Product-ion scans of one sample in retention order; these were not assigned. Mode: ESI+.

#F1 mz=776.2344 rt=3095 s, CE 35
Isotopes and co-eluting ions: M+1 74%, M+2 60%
249.055 8
267.085 23
281.105 100
296.936 14
341.068 24
355.086 34
370.898 56
428.955 62
444.980 45
502.409 23
503.015 86
519.020 25
520.186 11
739.543 9
740.510 83
758.275 58
759.388 29
760.358 9

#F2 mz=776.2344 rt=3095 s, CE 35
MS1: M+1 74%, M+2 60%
281.086 42
282.072 29
296.970 11
355.053 12
370.936 24
372.102 13
428.969 18
430.003 21
444.884 20
445.870 15
503.071 42
503.954 27
520.024 11
522.276 12
740.214 25
741.161 38
741.792 39
760.465 100

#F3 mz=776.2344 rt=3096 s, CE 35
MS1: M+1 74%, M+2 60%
251.072 19
267.138 29
281.200 66
282.133 30
283.167 16
342.886 26
355.053 18
373.137 23
428.791 30
430.282 25
431.151 20
446.836 22
502.987 19
503.957 36
504.982 53
741.917 62
742.753 100
761.318 58

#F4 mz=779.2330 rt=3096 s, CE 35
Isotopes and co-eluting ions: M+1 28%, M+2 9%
282.119 26
283.120 15
297.061 16
343.425 13
429.527 14
431.077 14
446.971 11
504.038 15
504.828 15
505.656 33
545.010 9
667.512 12
679.466 9
743.277 100
743.922 29
760.643 30
761.643 19
762.561 24

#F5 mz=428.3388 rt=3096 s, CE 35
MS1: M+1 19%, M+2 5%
129.119 3
185.101 7
196.970 3
233.224 5
271.213 4
288.811 4
302.334 3
336.759 4
341.035 18
358.886 8
364.955 4
368.411 4
387.292 100
393.053 4
397.121 9
410.113 23
411.008 16
412.121 39

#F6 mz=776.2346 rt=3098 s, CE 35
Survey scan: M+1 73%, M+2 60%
249.137 7
251.073 6
265.139 7
267.059 20
281.085 92
296.925 15
341.091 25
355.080 35
370.939 54
388.657 7
429.040 61
444.899 42
502.879 100
518.850 22
520.183 11
740.479 78
758.324 46
759.504 20

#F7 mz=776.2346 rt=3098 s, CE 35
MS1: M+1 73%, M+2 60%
248.989 9
268.069 9
281.128 57
282.077 20
341.088 14
371.057 27
372.035 16
429.107 29
430.020 17
444.866 13
445.927 28
502.710 23
503.931 46
520.108 12
522.198 18
740.662 23
741.516 47
760.256 100

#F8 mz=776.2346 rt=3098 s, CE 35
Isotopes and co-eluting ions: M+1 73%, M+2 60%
281.095 63
282.150 30
283.068 34
341.102 25
355.179 27
370.787 27
371.953 38
373.050 24
430.000 27
431.031 30
444.901 30
502.922 27
503.965 37
504.871 62
741.176 47
741.929 29
742.744 100
761.226 31

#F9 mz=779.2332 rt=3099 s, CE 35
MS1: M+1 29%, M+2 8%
269.134 10
281.282 10
282.164 20
283.014 15
284.341 6
342.993 8
357.135 11
373.987 8
428.948 8
445.958 8
503.519 14
521.984 12
524.219 6
742.547 9
743.413 100
744.308 7
761.278 13
762.348 20

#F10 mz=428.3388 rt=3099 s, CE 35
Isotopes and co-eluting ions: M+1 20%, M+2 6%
254.967 2
299.212 2
314.339 4
333.319 3
341.038 9
361.370 3
363.711 3
368.373 5
383.906 5
387.352 100
391.481 2
397.134 7
403.175 6
404.251 22
404.871 33
411.151 6
412.041 28

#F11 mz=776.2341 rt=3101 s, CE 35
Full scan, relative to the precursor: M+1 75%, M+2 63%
265.133 6
267.065 18
281.132 80
296.993 14
325.100 6
341.129 23
355.115 32
371.053 40
428.966 51
444.909 38
502.856 100
518.835 26
520.218 9
739.524 8
740.552 72
758.380 35
759.453 20
760.517 6

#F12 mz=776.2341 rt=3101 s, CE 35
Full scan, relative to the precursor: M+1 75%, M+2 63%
251.118 16
267.067 25
281.024 80
282.158 44
341.000 32
356.252 16
370.938 52
372.032 29
428.924 36
429.872 27
445.054 39
502.931 46
503.976 72
740.605 44
741.472 87
758.613 15
759.612 27
760.478 100

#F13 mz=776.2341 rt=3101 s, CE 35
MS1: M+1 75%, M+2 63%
281.120 100
282.205 39
283.090 35
354.998 26
370.937 26
372.651 23
429.149 19
430.247 17
431.045 35
445.078 35
446.028 21
502.784 39
503.823 34
505.120 44
741.694 61
742.617 78
759.559 20
761.296 52

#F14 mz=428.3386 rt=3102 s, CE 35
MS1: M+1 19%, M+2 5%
226.946 6
244.137 3
271.156 6
274.314 3
296.319 5
321.164 3
336.270 6
341.180 10
353.400 3
374.652 3
381.845 2
387.227 100
393.444 5
396.743 4
397.441 6
404.864 45
410.489 12
412.291 14

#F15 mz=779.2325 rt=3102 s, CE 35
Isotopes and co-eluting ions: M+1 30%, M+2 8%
282.240 26
283.171 25
300.171 19
343.220 26
350.409 18
371.115 19
372.108 14
430.011 25
432.000 14
503.494 31
504.528 26
505.145 16
505.870 23
667.647 17
742.417 21
743.376 100
761.310 26
762.507 30

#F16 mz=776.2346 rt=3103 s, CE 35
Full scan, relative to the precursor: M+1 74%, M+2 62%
249.126 7
251.058 6
265.086 6
267.020 17
281.093 81
296.929 13
341.053 17
355.075 30
370.965 45
428.965 57
444.920 36
502.818 100
518.931 22
520.223 10
739.892 12
740.662 57
758.406 42
759.416 24

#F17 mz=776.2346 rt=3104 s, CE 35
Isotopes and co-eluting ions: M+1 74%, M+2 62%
265.123 12
281.094 60
282.157 23
370.704 19
371.789 17
428.938 16
430.002 28
444.811 23
502.386 21
503.104 15
503.887 48
519.099 12
521.311 15
522.311 21
741.427 87
758.590 12
759.800 15
760.457 100

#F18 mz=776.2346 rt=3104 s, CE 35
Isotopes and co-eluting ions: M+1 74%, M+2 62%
266.998 17
281.030 73
282.127 19
283.172 28
341.048 20
355.201 37
357.224 16
370.862 25
429.062 24
431.067 31
447.107 28
503.216 39
504.071 29
504.905 71
520.820 23
741.616 43
742.637 100
761.407 37

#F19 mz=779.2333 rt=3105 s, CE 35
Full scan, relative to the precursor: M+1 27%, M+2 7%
280.991 11
282.176 39
283.037 23
341.817 14
371.980 13
373.164 11
429.933 23
431.190 12
446.396 19
447.862 15
503.974 29
504.883 19
505.948 24
667.714 11
718.711 13
743.381 100
760.272 11
762.211 23

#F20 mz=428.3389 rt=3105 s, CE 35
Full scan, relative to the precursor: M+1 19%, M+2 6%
192.246 3
199.986 3
222.205 3
225.268 3
261.154 5
341.087 24
351.352 3
356.958 3
378.673 5
385.997 6
387.306 100
388.830 4
393.214 5
403.824 20
404.732 39
410.171 24
411.043 7
412.119 15

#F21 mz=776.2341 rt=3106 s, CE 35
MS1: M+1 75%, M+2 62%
249.131 7
250.993 6
265.142 6
267.102 18
281.077 88
296.853 14
325.165 5
341.119 22
355.139 31
370.982 48
428.938 55
444.891 43
502.801 100
518.839 17
739.772 9
740.494 65
758.540 21
759.470 8

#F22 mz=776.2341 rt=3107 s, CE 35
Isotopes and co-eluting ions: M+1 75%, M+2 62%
281.086 84
282.132 37
341.240 16
355.108 22
356.079 26
370.911 28
372.115 35
429.105 39
430.022 31
445.070 25
445.987 23
502.801 29
503.883 61
741.200 100
741.818 47
758.849 22
759.956 26
760.623 78

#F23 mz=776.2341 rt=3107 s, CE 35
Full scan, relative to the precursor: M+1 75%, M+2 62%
251.226 13
281.108 41
282.752 44
357.198 11
371.965 15
372.992 17
428.999 20
430.052 30
431.034 17
444.902 19
445.942 12
502.996 19
503.738 23
504.846 45
740.981 12
742.356 100
759.569 16
761.462 44

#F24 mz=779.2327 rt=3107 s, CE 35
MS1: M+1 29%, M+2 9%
249.110 25
281.129 21
282.070 22
283.142 34
298.057 23
372.108 14
445.494 21
446.407 15
502.656 13
503.856 16
504.791 21
505.741 15
667.547 26
741.842 21
743.057 100
743.770 66
761.653 19
762.491 33

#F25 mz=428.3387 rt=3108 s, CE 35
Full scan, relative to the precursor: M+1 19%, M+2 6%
131.138 6
185.130 3
204.160 3
267.997 5
305.125 3
312.102 3
315.313 3
336.703 4
341.176 8
352.142 6
358.655 3
379.420 3
384.122 5
387.192 100
397.005 9
410.354 11
411.267 12
412.248 17

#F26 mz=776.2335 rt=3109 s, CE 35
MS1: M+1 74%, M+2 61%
249.098 7
265.111 7
267.009 17
281.068 80
296.961 12
341.124 20
355.170 32
370.981 51
388.797 6
429.067 56
444.856 42
502.833 100
518.843 23
520.216 10
740.428 78
757.827 8
758.489 33
759.441 15

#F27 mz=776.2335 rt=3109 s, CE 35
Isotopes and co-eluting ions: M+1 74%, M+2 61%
251.282 12
267.021 9
281.137 62
282.125 30
297.194 11
341.205 11
355.360 10
370.991 25
371.956 24
428.990 16
429.973 26
502.827 16
503.857 51
522.307 13
740.251 15
741.542 49
759.842 14
760.481 100

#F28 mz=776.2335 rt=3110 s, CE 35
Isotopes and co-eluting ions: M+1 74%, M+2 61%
280.945 53
282.064 41
283.257 17
341.104 19
342.121 22
370.939 39
371.990 24
372.867 21
429.108 24
431.135 36
446.793 22
502.935 48
503.998 23
504.897 41
520.436 18
741.509 39
742.621 100
761.364 35

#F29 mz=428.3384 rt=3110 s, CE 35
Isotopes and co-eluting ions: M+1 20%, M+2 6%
235.199 3
263.001 3
341.241 18
351.008 3
357.244 3
358.663 3
378.801 7
385.149 3
387.232 100
388.032 4
393.085 2
397.160 15
404.092 16
404.875 49
409.416 6
410.248 14
411.105 7
412.010 15

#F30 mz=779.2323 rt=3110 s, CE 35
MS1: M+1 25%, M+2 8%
267.286 19
281.202 23
282.214 17
283.143 22
283.937 18
298.316 12
343.128 12
371.120 19
372.874 27
430.832 12
446.833 20
448.046 12
503.952 14
505.005 22
667.597 23
743.008 96
743.613 100
760.940 27

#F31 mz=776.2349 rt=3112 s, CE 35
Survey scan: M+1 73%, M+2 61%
249.052 6
265.181 7
267.045 20
281.040 85
296.943 12
341.106 21
355.059 30
370.923 46
429.021 57
444.942 38
502.859 100
518.843 25
520.199 11
740.454 79
757.620 6
758.431 42
759.404 21
760.460 7

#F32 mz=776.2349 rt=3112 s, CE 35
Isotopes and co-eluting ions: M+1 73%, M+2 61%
281.156 39
282.261 27
293.352 9
341.062 16
342.067 12
371.020 30
371.999 11
429.016 25
430.079 17
444.927 16
445.951 11
502.894 42
503.984 32
521.341 13
522.312 11
740.300 26
741.328 80
760.500 100

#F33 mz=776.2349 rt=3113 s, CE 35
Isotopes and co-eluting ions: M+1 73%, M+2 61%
281.173 48
282.128 35
283.131 51
355.042 24
356.428 16
357.233 17
370.885 16
373.072 26
429.990 21
431.013 49
445.010 17
446.189 23
502.906 28
503.815 27
504.957 74
741.636 53
742.700 100
761.296 35

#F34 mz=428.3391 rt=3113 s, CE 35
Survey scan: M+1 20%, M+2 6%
145.149 4
173.195 5
270.970 5
301.242 4
302.076 5
315.127 4
316.082 3
340.894 15
350.934 8
366.303 3
381.967 4
387.164 100
397.211 8
404.292 23
404.966 10
410.398 19
411.350 6
412.276 25

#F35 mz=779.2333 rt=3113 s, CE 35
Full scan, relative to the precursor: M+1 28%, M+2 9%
281.206 21
282.094 16
283.178 14
354.940 27
356.991 17
370.926 20
371.768 20
430.091 14
431.066 28
503.094 13
504.069 27
505.061 26
505.989 26
649.792 13
667.437 15
742.268 18
742.876 52
743.717 100

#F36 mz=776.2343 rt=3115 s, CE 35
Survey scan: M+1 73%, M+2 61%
249.083 7
250.968 7
267.029 21
281.059 81
296.909 13
325.118 6
341.087 25
355.017 32
370.971 45
388.694 7
429.012 58
445.079 37
502.819 100
518.986 22
520.211 9
740.437 72
758.476 39
759.406 18

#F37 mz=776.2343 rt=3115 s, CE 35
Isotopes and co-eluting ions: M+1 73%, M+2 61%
281.081 88
282.272 49
355.020 28
355.986 26
371.039 33
372.098 17
429.218 34
430.163 34
445.802 20
502.820 32
503.867 70
519.964 22
521.048 16
522.303 19
740.875 76
741.631 43
758.712 18
760.329 100

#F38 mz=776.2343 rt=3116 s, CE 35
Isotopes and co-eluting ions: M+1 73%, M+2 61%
281.101 57
282.131 32
283.163 37
341.021 21
355.085 16
356.210 27
357.248 17
370.922 18
429.279 41
430.768 22
446.001 17
446.948 25
502.702 24
504.500 25
505.114 32
741.318 26
742.381 100
761.423 41

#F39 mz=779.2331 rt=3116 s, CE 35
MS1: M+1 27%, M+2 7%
252.306 8
268.036 6
281.182 9
282.319 8
283.207 18
298.772 18
341.188 8
355.999 7
430.137 13
431.177 9
432.047 15
503.133 6
505.014 8
506.014 14
667.652 16
742.248 8
743.395 100
761.364 17

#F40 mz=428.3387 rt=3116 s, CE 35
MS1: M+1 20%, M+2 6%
189.137 3
237.100 5
322.021 4
341.120 13
381.926 5
387.360 100
390.268 3
397.024 4
405.161 12
411.925 24

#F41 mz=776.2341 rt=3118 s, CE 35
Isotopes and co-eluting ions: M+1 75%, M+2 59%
265.163 7
267.073 20
281.089 88
296.926 16
341.048 26
355.088 32
370.993 50
429.033 63
444.920 42
502.189 9
502.836 100
519.001 25
520.303 15
740.471 74
757.848 11
758.536 51
759.437 21
760.489 9

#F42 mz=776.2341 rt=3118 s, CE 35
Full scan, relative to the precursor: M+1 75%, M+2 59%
281.112 73
282.186 25
340.962 20
355.093 24
356.010 19
371.157 18
429.092 36
430.010 34
444.866 22
445.920 28
502.696 36
503.958 78
519.343 23
731.523 16
740.745 17
741.433 46
758.384 20
760.410 100

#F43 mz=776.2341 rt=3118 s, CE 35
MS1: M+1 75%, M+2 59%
267.001 21
281.118 100
282.094 25
283.177 31
340.957 27
371.972 30
373.051 22
429.214 43
430.174 20
431.106 43
446.319 25
502.764 21
503.756 47
504.941 85
741.831 51
742.531 98
760.666 31
761.497 28

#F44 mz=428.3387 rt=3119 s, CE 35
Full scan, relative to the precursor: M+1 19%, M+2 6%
284.265 3
301.096 4
302.166 3
315.311 3
340.929 9
379.186 2
382.461 4
387.287 100
400.680 6
404.265 12
404.958 32
412.121 12

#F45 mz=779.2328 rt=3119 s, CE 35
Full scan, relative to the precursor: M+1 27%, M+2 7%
281.143 9
282.161 23
283.194 16
284.090 10
342.147 6
357.103 8
409.372 8
429.033 12
430.183 10
431.120 6
432.129 8
447.880 12
504.768 11
505.605 18
520.371 6
667.731 10
743.495 100
761.547 6

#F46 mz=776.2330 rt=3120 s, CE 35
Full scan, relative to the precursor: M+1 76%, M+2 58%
249.101 7
251.210 7
265.214 7
267.008 17
281.115 83
296.977 16
341.029 24
355.059 34
370.938 46
429.042 60
444.918 42
502.799 100
518.860 26
520.241 7
739.741 12
740.546 69
758.423 22
759.449 10

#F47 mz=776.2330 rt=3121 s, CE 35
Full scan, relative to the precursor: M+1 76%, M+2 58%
249.119 9
280.998 46
282.048 25
341.182 15
370.980 18
372.073 23
428.985 27
430.042 12
444.972 17
502.792 22
503.439 12
504.042 32
522.203 17
523.370 12
740.734 15
741.461 75
758.835 12
760.376 100

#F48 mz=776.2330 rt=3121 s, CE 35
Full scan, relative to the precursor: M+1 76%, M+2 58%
267.051 16
281.115 55
282.085 25
283.246 37
298.888 20
342.160 18
343.120 23
371.182 23
372.264 17
373.027 18
431.054 40
502.898 45
504.486 42
505.098 18
521.036 21
742.273 100
742.936 28
761.398 27

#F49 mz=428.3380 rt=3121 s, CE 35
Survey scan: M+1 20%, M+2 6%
167.061 2
189.190 8
231.807 2
239.212 4
268.740 6
272.324 3
298.000 6
316.092 4
326.101 4
340.974 6
354.413 3
379.071 5
383.254 12
387.340 100
403.830 7
408.022 3
410.290 14
412.282 15

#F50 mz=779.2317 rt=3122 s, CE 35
281.176 33
282.220 21
283.026 14
372.128 16
430.077 24
431.183 23
447.182 21
503.895 35
505.852 35
606.340 14
659.656 13
711.576 17
742.402 20
743.355 100
743.980 26
760.370 38
761.479 14
762.497 25

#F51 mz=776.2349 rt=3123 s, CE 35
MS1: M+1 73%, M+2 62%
249.035 8
265.162 10
267.053 25
281.060 100
296.942 18
341.120 24
355.087 38
371.011 56
429.053 63
444.892 45
502.321 13
502.922 100
518.887 27
520.318 14
740.371 86
757.664 7
758.505 57
759.389 22

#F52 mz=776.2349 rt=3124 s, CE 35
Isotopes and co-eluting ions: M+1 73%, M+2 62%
267.127 10
281.060 33
282.170 26
341.178 14
355.010 22
355.979 9
371.015 23
372.164 9
429.268 17
429.942 13
444.851 8
502.993 11
503.965 38
520.072 12
522.245 16
740.966 38
741.744 21
760.211 100

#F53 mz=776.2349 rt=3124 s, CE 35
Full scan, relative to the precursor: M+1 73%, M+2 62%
281.113 55
282.041 19
283.223 25
341.090 19
343.153 16
355.028 18
357.098 16
371.016 15
371.952 15
373.026 19
428.965 22
430.054 18
431.125 24
447.107 16
503.427 25
741.649 50
742.480 100
761.466 15

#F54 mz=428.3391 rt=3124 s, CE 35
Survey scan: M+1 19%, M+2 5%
231.091 14
276.857 3
298.106 3
316.181 6
341.100 25
365.037 3
369.235 2
382.146 11
382.987 6
387.267 100
390.337 7
392.777 5
397.065 12
400.298 6
404.749 31
410.252 11
411.223 5
412.075 5

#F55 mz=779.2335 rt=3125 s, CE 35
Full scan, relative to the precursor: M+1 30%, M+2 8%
281.049 19
282.032 31
283.118 23
284.121 16
297.919 8
341.297 9
343.115 9
356.814 10
371.382 15
429.917 18
431.132 10
445.910 7
447.826 9
504.869 20
505.759 9
743.481 100
761.379 8
762.309 17

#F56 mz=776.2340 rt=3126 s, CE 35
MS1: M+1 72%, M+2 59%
249.068 5
250.958 6
265.170 7
267.053 17
281.093 75
296.922 11
341.083 16
355.022 28
370.925 43
428.964 54
444.921 31
502.790 100
518.803 18
520.188 9
739.362 5
740.471 68
758.447 24
759.405 12

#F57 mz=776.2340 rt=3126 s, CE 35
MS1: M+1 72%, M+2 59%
267.063 15
281.121 38
282.078 29
325.056 17
341.152 23
355.130 19
372.067 15
428.742 25
429.880 33
446.042 16
503.267 27
503.996 20
520.062 17
521.167 15
522.283 23
740.318 21
741.400 86
760.265 100

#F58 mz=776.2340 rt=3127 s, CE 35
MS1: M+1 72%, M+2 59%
267.127 26
281.052 98
282.115 31
283.090 41
298.905 35
341.105 34
342.000 16
355.019 17
370.892 25
373.089 30
428.984 51
430.158 18
430.984 23
447.053 22
503.836 77
504.780 61
741.602 95
742.550 100

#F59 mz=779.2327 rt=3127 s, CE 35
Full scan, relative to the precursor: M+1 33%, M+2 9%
281.187 62
282.172 14
283.168 31
284.140 14
342.008 28
372.007 16
374.003 19
431.687 17
445.974 16
503.512 20
504.604 30
505.725 49
521.801 15
667.742 15
742.363 26
743.299 100
761.719 23
762.418 18

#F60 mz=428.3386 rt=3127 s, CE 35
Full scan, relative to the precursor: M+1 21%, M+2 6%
185.146 8
231.039 21
238.260 8
256.897 7
281.161 8
301.248 8
341.069 63
351.427 27
354.180 10
361.239 8
379.402 10
384.378 7
387.293 100
397.196 34
404.903 57
410.263 22
411.043 20
412.016 24

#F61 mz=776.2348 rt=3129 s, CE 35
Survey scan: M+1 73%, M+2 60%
249.105 8
265.096 9
267.173 16
281.050 88
296.958 19
341.125 24
355.131 33
370.963 54
429.001 66
444.999 39
502.311 14
502.968 100
518.795 24
520.264 10
739.791 14
740.564 84
758.377 40
759.518 22

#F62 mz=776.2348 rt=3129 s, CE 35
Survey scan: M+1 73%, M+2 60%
251.064 9
265.181 9
266.169 10
281.165 56
282.165 24
355.118 13
356.098 10
370.906 16
372.026 12
429.365 13
445.131 14
502.780 33
503.999 36
519.593 16
522.259 8
740.556 17
741.503 62
760.280 100

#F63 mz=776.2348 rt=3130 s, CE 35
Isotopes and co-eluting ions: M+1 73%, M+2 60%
269.224 25
281.070 53
282.238 50
283.226 40
343.156 28
355.348 24
357.249 16
371.184 28
372.318 19
430.011 18
431.013 27
446.008 20
446.995 30
502.976 33
504.857 55
742.142 100
760.922 16
761.611 51

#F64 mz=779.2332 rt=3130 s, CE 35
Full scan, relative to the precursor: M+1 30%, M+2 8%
250.805 11
267.133 13
281.154 38
282.132 16
297.055 25
371.147 18
372.941 13
430.101 12
430.976 28
448.068 14
504.968 12
506.016 20
541.644 14
659.477 15
729.317 20
742.614 26
743.556 100
761.348 25

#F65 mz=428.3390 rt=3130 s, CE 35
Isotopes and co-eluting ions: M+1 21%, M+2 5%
139.043 2
256.242 2
283.951 4
301.126 3
326.759 2
331.210 3
341.000 22
381.742 6
383.292 5
386.705 17
387.364 100
397.242 7
403.657 4
404.746 51
410.055 4
410.674 24
412.210 11

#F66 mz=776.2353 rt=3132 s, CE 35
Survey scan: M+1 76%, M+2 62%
251.058 8
265.178 8
267.044 21
281.056 93
296.926 14
341.152 20
355.162 35
370.960 52
428.976 62
444.870 48
502.874 100
518.944 25
520.275 11
739.589 9
740.494 72
757.849 9
758.482 45
759.436 25

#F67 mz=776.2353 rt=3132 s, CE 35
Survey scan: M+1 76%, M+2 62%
267.121 11
281.112 50
282.110 27
325.132 10
342.049 14
355.084 10
356.076 19
371.418 32
429.077 21
430.016 20
444.995 20
502.877 25
503.881 27
522.338 17
740.666 23
741.536 82
758.625 17
760.381 100

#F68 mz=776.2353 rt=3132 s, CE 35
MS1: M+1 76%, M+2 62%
267.175 19
281.123 73
281.951 29
283.161 36
356.991 21
370.922 31
371.945 28
372.983 27
428.940 30
430.165 23
431.053 46
446.958 39
502.928 35
503.836 25
504.951 56
520.925 23
742.632 100
761.261 48

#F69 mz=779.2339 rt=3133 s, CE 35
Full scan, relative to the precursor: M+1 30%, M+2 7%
281.077 15
281.910 20
283.069 25
301.854 12
341.352 16
355.061 14
357.151 10
432.088 20
445.772 19
504.003 19
505.677 20
522.031 13
729.517 11
742.652 34
743.585 100
760.750 21
761.583 11
762.309 14

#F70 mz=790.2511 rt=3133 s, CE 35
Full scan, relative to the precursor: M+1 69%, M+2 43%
249.090 15
251.039 5
265.174 12
267.054 38
281.062 100
298.709 8
325.161 18
341.097 33
355.088 47
370.835 59
415.000 4
429.001 61
444.901 58
502.894 66
519.270 9
739.905 17
740.609 30
771.491 8

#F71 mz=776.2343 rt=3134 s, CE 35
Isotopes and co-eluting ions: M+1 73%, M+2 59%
249.059 9
265.148 9
267.010 24
281.118 100
296.913 14
341.139 28
355.082 36
370.919 59
428.990 80
444.963 52
502.461 31
503.073 89
518.847 32
520.272 13
739.943 15
740.622 74
758.302 71
759.492 33

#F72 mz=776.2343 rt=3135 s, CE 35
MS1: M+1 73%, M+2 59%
267.034 12
281.123 35
282.208 24
341.094 8
356.076 12
370.969 18
372.052 15
428.993 29
429.881 28
444.830 16
446.050 18
503.004 40
503.935 32
519.620 7
522.176 12
741.272 55
759.260 9
760.495 100

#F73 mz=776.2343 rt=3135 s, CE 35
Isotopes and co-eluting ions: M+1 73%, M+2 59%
269.053 16
281.127 77
282.139 27
283.209 58
355.162 27
370.669 27
373.079 24
429.028 25
430.307 24
431.128 25
446.866 35
502.888 30
504.015 40
504.964 67
520.893 23
741.400 23
742.572 100
761.426 43

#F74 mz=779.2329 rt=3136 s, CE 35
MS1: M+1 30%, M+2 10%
266.975 6
281.275 9
282.152 32
283.328 13
430.068 9
431.343 14
503.195 8
503.925 7
505.151 11
506.040 6
617.039 8
659.946 7
660.756 6
667.588 11
729.354 7
743.336 100
760.874 11
761.917 19

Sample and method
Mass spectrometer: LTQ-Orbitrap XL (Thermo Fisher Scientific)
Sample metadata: a blank or control run
Project: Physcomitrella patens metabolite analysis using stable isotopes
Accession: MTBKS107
